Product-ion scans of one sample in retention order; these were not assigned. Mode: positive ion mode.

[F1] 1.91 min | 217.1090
130.078;6
155.098;100
158.058;16
173.079;97
199.117;83

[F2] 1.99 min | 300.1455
57.054;7
100.078;19
127.168;8
128.826;7
137.129;6
176.093;10
226.034;6
240.130;46
241.028;5
243.842;7
259.113;12
282.212;39
283.217;100
291.137;34

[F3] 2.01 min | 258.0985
126.852;1
132.133;1
186.839;1
202.086;1
212.816;1
258.097;100

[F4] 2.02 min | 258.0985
142.073;78
176.212;29
211.961;69
214.026;100
230.099;36
231.090;39

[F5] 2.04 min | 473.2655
353.279;75
372.340;39
374.877;44
386.680;73
387.838;28
389.217;47
390.852;27
399.318;40
405.043;28
413.021;54
415.104;29
445.668;29
454.840;40
456.029;100

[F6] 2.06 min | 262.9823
105.047;48
118.026;16
123.142;19
147.107;22
181.033;5
191.242;4
201.210;14
227.179;4
245.289;100

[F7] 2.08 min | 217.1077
83.027;9
101.025;9
111.134;36
129.060;11
147.070;7
155.108;100
158.042;16
173.095;91
175.999;5
189.125;4
199.123;77

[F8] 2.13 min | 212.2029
86.120;100
100.104;4
136.170;8
141.157;17
152.151;36
168.193;3
171.072;21
179.157;38
184.137;12
195.155;31

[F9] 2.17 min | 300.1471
99.103;17
111.093;5
121.107;9
175.086;14
200.089;4
215.015;12
224.179;10
226.024;18
238.063;14
241.112;11
258.243;14
276.857;12
282.334;72
283.289;100

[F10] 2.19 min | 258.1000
97.876;1
106.961;1
246.862;1
258.097;100

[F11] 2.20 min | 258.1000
58.005;16
127.089;30
139.100;5
144.104;16
212.070;100
217.022;25
226.195;39
230.235;69
240.958;63

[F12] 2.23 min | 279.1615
100.026;39
149.024;100
260.110;42

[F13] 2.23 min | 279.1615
109.060;20
119.155;21
139.171;7
141.108;9
149.084;30
165.116;6
167.098;25
177.189;7
195.125;13
205.039;100
210.164;7
221.094;14
243.297;21
261.180;81

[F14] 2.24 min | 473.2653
225.132;10
343.174;10
357.199;49
415.157;65
415.863;30
417.415;12
420.258;23
427.339;11
437.023;11
438.270;37
453.234;18
455.254;92
456.484;100
461.442;12

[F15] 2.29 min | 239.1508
89.042;43
107.127;2
133.071;100
151.119;13
177.094;33
195.121;14
221.151;17

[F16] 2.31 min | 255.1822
124.943;7
167.199;3
169.166;9
172.123;12
184.237;5
195.170;34
196.134;5
197.051;8
199.194;20
205.130;3
212.110;4
213.169;5
219.231;16
237.300;100

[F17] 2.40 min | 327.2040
98.984;24
115.057;3
133.086;100
135.081;11
155.829;3
165.056;8
171.948;3
174.993;7
177.113;18
272.184;3
283.135;7
283.177;6
287.216;3

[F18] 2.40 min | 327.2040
89.033;39
132.989;100
135.129;3
165.103;4
175.083;4
177.116;48
221.095;20
239.134;22
251.045;19
265.186;6
283.162;17
291.284;4
309.245;43
310.137;3

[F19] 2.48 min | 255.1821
105.030;11
147.005;7
156.051;19
171.198;13
173.120;59
187.104;43
196.155;10
197.192;21
203.149;11
213.160;8
219.257;13
227.204;30
237.281;100
238.140;26

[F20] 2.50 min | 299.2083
155.183;12
197.155;3
198.135;100
199.041;12
210.204;3
253.282;4
256.161;15
257.182;4
267.196;9
271.291;2
281.164;12
282.202;5

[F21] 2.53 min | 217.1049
83.037;7
87.011;6
89.097;6
111.044;12
114.998;19
121.099;13
125.170;13
127.145;12
127.950;7
131.165;7
155.179;92
158.075;37
173.149;100
199.070;99

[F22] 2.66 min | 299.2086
153.105;2
155.167;12
184.143;6
198.175;100
199.108;5
210.182;2
255.098;2
256.248;7
267.315;10
281.178;18
282.223;4

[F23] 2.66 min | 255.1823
105.028;4
129.869;5
167.105;3
173.021;38
184.173;2
186.954;100
223.006;3
237.144;20
238.236;4

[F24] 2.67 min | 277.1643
128.931;17
151.184;14
177.066;11
179.208;20
197.197;14
203.135;52
216.092;19
219.229;16
231.112;51
231.952;31
241.073;23
242.094;12
245.144;24
259.222;100

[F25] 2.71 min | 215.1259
79.028;6
104.107;5
111.093;9
141.136;7
144.947;2
147.087;10
157.187;18
197.192;100

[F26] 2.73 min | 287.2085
105.041;10
147.026;4
155.061;19
169.198;6
177.059;11
205.152;13
225.078;8
226.238;5
229.214;8
243.289;5
251.252;7
255.252;100
257.187;7
269.284;49

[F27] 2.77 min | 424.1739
100.128;10
129.104;16
195.990;11
223.197;12
280.089;10
290.270;19
342.656;35
364.182;10
378.258;16
379.229;10
389.268;16
406.267;44
407.263;100
415.207;55

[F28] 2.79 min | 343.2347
116.038;4
199.114;14
201.132;100
261.059;2
282.246;17
325.272;5

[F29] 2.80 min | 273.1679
95.091;7
116.038;4
183.166;9
184.076;9
185.047;41
190.118;4
213.261;15
215.154;14
227.153;22
235.183;4
237.139;26
246.151;4
255.129;100
256.151;11

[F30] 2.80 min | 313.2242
169.170;17
171.155;21
185.090;8
199.250;13
201.154;100
205.093;15
238.185;6
239.125;6
253.258;9
255.306;6
268.240;11
281.257;10
285.306;12
295.220;28

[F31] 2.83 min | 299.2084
155.155;23
175.185;2
184.105;6
198.123;100
199.131;8
210.197;4
241.232;2
253.204;4
256.207;5
267.263;8
271.310;7
280.289;3
281.169;21
282.258;3

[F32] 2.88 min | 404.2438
209.176;17
234.043;23
236.106;32
237.083;22
255.139;12
328.307;19
329.809;14
346.161;19
368.296;20
369.280;15
372.431;15
386.340;100
387.281;52
395.389;19

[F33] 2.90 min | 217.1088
83.044;2
111.111;4
147.103;3
155.157;48
173.109;100
175.169;11
199.227;100

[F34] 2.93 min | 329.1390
117.107;3
133.039;7
175.054;3
193.060;10
197.138;3
250.974;6
252.889;20
255.171;3
268.223;13
269.233;3
287.106;100
293.071;4
297.175;4
311.265;20

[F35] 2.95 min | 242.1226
59.083;2
127.148;5
149.132;13
154.027;24
168.195;8
182.165;20
197.240;11
199.157;7
200.191;22
205.970;7
223.258;16
224.175;72
225.237;100

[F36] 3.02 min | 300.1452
67.099;6
145.047;8
184.161;7
203.150;19
237.192;11
240.090;5
244.239;7
254.233;100
255.281;6
256.137;8
265.185;23
272.301;6
282.292;54
283.177;61

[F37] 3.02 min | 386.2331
135.169;20
136.125;11
251.880;11
307.113;10
313.280;16
324.353;8
326.240;28
327.160;32
328.277;11
341.289;10
351.219;13
354.204;17
368.276;100
369.182;93

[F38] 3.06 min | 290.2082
122.965;60
173.098;100
270.882;62

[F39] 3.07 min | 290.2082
103.071;52
148.111;39
170.174;65
191.139;25
202.194;30
203.191;30
204.207;24
206.092;38
214.067;35
248.777;45
254.268;100
258.796;96
272.308;76
281.078;46

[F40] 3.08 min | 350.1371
171.179;52
184.103;12
195.171;10
199.120;14
218.203;100
232.265;11
250.841;23
289.096;26
292.280;20
304.331;17
313.349;17
314.328;15
332.229;82
333.239;54

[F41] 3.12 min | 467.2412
127.091;9
183.078;13
191.080;10
254.167;9
304.291;14
373.166;9
385.062;17
395.230;17
406.862;16
409.226;34
431.282;29
449.392;100
450.381;15
458.668;15

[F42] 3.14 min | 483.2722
275.185;16
339.267;4
399.120;3
417.279;4
422.432;3
423.289;28
425.227;100
439.418;8
441.271;3
447.310;45
451.283;3
464.710;8
465.382;37
466.327;10

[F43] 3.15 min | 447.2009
297.189;10
314.164;14
342.267;11
360.207;11
367.885;15
369.315;15
388.204;16
390.259;25
405.192;27
406.151;35
429.283;19
430.201;100
431.152;42
447.196;88

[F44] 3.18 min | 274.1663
97.009;13
115.095;8
172.163;100
177.094;7
196.138;20
198.256;39
213.921;8
216.231;7
217.088;6
227.206;16
239.109;15
255.248;21
256.215;99
257.052;12

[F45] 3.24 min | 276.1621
123.107;12
136.088;4
171.129;36
187.068;17
191.068;18
214.183;15
216.251;7
218.204;100
220.124;9
234.208;43
241.213;22
244.198;23
258.158;74
259.190;43

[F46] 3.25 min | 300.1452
113.948;1
149.060;3
152.018;1
235.141;1
254.212;4
255.216;2
267.269;1
300.145;100

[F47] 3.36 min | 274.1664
173.196;17
186.212;8
202.196;23
204.114;18
212.176;10
213.184;83
230.191;21
246.094;6
256.242;100
257.055;31

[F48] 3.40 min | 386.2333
102.127;19
191.229;20
208.113;11
236.251;20
286.218;14
301.065;12
308.297;23
316.984;12
318.028;26
319.003;12
340.331;22
350.306;21
368.258;100
369.348;42

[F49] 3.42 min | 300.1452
145.102;7
146.105;1
160.812;1
163.044;1
164.880;1
194.009;4
221.842;1
235.176;1
251.031;1
254.212;2
282.242;1
300.145;100

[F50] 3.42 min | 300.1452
99.138;16
145.113;100
147.114;17
171.174;17
193.131;16
194.060;16
225.181;13
254.233;37
264.256;21
271.229;13
281.249;24
282.340;56
283.229;42
284.202;21

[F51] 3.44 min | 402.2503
173.171;7
222.166;6
234.269;9
235.116;100
271.252;2
291.337;3
320.357;4
331.279;3
342.212;5
343.401;4
344.325;10
367.277;7
384.309;20
385.432;7

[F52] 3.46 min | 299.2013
113.079;8
129.038;9
145.120;28
177.121;7
211.216;22
221.195;14
239.105;8
253.234;85
254.228;36
255.235;10
256.233;9
263.332;8
280.254;13
281.271;100

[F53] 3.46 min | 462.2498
135.081;10
162.061;2
172.991;1
173.097;33
209.118;36
217.107;1
225.042;1
289.801;1
292.032;1
326.732;1
386.233;30
427.679;2
445.245;9
462.249;100

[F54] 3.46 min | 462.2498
135.067;7
173.153;13
209.082;35
235.209;4
287.288;2
386.281;100
404.381;4
417.005;3
426.712;2
427.351;2
445.295;75

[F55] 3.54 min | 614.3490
271.315;14
330.354;100
331.358;18
357.183;10
386.253;19
529.330;14
538.386;13
554.517;9
556.228;38
568.521;11
578.457;9
595.929;12
596.588;63
597.570;17

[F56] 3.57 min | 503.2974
281.054;4
299.039;3
336.177;4
409.264;4
412.845;4
418.101;3
421.015;11
443.169;10
445.209;19
449.514;6
468.388;4
471.371;4
485.299;49
486.313;100

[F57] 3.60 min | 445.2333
155.119;18
173.097;31
211.120;9
217.048;52
255.086;36
317.227;21
341.160;21
345.199;38
385.193;13
401.291;17
409.202;10
426.383;28
427.370;66
428.877;100

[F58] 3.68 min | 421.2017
135.140;76
136.102;49
209.240;10
339.026;24
361.263;9
363.110;29
364.152;12
376.359;10
377.132;14
385.178;29
402.457;13
403.388;100
404.308;9
408.133;10

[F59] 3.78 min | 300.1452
106.065;1
138.060;1
156.848;1
228.967;1
233.948;1
256.867;1
267.734;1
284.255;1
300.145;100

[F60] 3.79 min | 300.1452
87.092;6
135.177;11
152.170;7
200.066;6
220.172;6
229.813;12
231.236;6
236.124;15
241.997;12
256.218;9
258.267;9
281.234;55
282.323;100
283.322;30

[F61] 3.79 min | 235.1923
128.954;100
133.087;28
136.117;30
151.096;63
160.155;34
172.016;31

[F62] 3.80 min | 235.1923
89.114;16
133.106;27
151.089;100
153.112;2
161.125;2
173.120;33
179.222;2
217.136;8

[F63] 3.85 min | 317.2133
90.077;2
147.987;2
188.116;4
189.119;2
239.107;5
253.196;3
256.228;25
271.206;11
317.211;100

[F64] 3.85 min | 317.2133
188.141;13
189.118;6
193.229;4
197.062;3
211.222;4
233.132;7
239.174;15
243.230;5
253.286;12
256.220;100
268.763;3
271.293;79
289.035;6
299.200;29

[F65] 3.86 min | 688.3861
432.119;20
471.178;18
472.386;12
503.528;22
570.588;12
614.336;19
625.532;12
628.083;28
629.295;21
630.461;15
635.128;17
670.455;100
671.429;20
679.397;19

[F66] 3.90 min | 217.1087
111.075;33
121.080;5
129.071;17
145.150;7
155.115;40
158.143;13
172.990;100
199.086;42
200.071;6

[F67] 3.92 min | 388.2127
135.025;19
160.190;2
178.227;11
267.134;37
312.226;100
313.208;2
330.255;3
352.266;2
370.458;4
371.292;13

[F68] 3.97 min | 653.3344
275.101;19
519.205;100
559.199;37
635.341;2

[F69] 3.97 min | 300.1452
83.033;9
145.163;11
159.188;12
194.798;15
225.121;13
229.284;8
239.233;30
242.090;16
254.307;34
255.161;10
255.856;8
269.283;32
282.303;100
283.321;70

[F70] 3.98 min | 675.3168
447.414;29
501.398;31
537.468;30
555.235;31
590.133;34
608.475;37
614.722;50
615.428;95
617.289;41
633.419;100
634.474;41
656.868;33
657.534;77
658.505;34

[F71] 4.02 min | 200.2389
124.157;1
124.832;1
160.956;1
168.829;1
182.065;1
200.238;100

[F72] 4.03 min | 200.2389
71.981;34
123.091;9
140.166;41
159.008;100

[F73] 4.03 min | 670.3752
377.283;17
386.125;14
402.820;16
442.278;14
502.230;19
529.029;19
531.126;13
585.001;20
594.485;20
610.245;81
612.374;23
651.496;19
652.396;100
653.405;28

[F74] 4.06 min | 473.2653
145.070;8
217.038;11
249.213;8
332.092;9
349.353;9
357.166;27
390.852;11
405.005;10
412.671;20
415.153;69
437.377;33
455.286;100
456.493;30
464.882;16

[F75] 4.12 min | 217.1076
110.961;8
121.014;5
130.101;5
131.169;4
155.164;74
158.144;8
173.192;64
188.774;4
199.123;100

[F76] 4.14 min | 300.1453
130.154;6
164.987;9
238.248;100
239.207;21
243.295;4
254.245;9
257.258;3
265.325;7
268.288;3
269.244;6
271.836;6
281.207;11
282.232;35
283.225;31

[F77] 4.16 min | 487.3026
281.315;11
339.145;10
345.196;15
359.386;10
371.086;11
399.325;11
403.032;13
405.071;24
427.515;17
428.225;17
429.067;45
441.462;11
450.858;30
469.375;100

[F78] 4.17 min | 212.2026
72.062;100
86.087;72
123.038;16
136.083;16
150.169;22
170.120;32
179.198;62
194.121;36

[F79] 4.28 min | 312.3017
120.949;36
149.060;68
150.063;100
196.973;35
249.819;31
265.896;35

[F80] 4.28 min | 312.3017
74.089;9
89.962;22
135.086;9
149.125;34
150.167;100
166.125;12
183.098;15
226.181;17
252.243;16
259.219;13
277.276;16
292.176;18
293.838;31
295.339;34

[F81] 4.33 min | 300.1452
104.081;1
173.049;1
238.216;2
239.221;3
254.199;4
276.309;1
295.677;1
300.145;100

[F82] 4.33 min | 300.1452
160.061;3
162.131;4
197.156;5
217.053;4
218.181;4
223.256;6
238.298;94
240.295;12
253.303;29
254.299;100
268.291;6
281.247;25
282.269;59
283.278;28

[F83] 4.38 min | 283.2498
104.940;22
129.108;20
133.138;51
168.179;21
177.187;38
185.088;39
209.133;100
210.243;93
211.083;22
227.223;36
233.171;18
239.024;86
240.190;16
266.245;37

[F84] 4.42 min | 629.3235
311.163;9
327.264;4
449.846;5
478.240;36
495.354;5
503.399;4
518.262;100
547.141;6
553.426;8
571.334;8
585.168;9
593.458;12
610.447;6
611.453;24

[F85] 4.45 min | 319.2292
109.077;4
137.117;5
149.171;8
163.140;5
184.216;6
191.131;32
193.210;4
195.144;8
199.148;4
255.316;59
257.239;5
258.254;4
273.209;100
301.219;60

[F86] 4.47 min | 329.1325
118.133;8
155.145;4
175.005;4
178.094;100
187.208;5
246.992;8
251.045;20
252.964;39
255.217;10
257.303;4
268.217;4
284.198;5
311.276;36
312.307;4

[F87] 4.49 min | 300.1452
160.172;2
219.002;3
223.062;2
238.272;100
239.282;75
253.256;13
254.211;43
257.311;2
259.106;3
281.295;3
282.279;13
283.205;27

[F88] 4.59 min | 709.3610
141.078;11
191.107;22
210.853;6
228.878;5
275.151;27
278.053;5
314.707;5
324.064;9
384.347;5
386.155;6
563.026;5
632.303;6
667.658;5
709.366;100

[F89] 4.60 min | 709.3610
191.233;7
275.199;18
517.448;5
519.247;85
559.391;100
591.338;5
626.902;6
649.384;12
651.339;6
666.474;17
667.499;9
673.491;5
691.492;30
692.420;34

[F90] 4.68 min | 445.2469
196.062;9
341.061;18
357.434;5
360.109;7
362.980;20
385.262;18
387.230;24
388.308;9
391.377;7
426.297;7
427.311;30
428.314;26
429.106;100
437.112;31

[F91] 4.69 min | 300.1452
76.078;11
101.139;5
145.181;6
159.157;5
162.088;10
197.167;5
222.080;5
238.234;100
254.308;23
256.278;14
269.120;5
281.209;18
282.313;87
283.155;35

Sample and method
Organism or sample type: Homo sapiens
Acquired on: LTQ Orbitrap Velos
Sample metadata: treatment: viral protein orf9b plasmid; material: cells; strain: HEK293T; time: 48 h
Data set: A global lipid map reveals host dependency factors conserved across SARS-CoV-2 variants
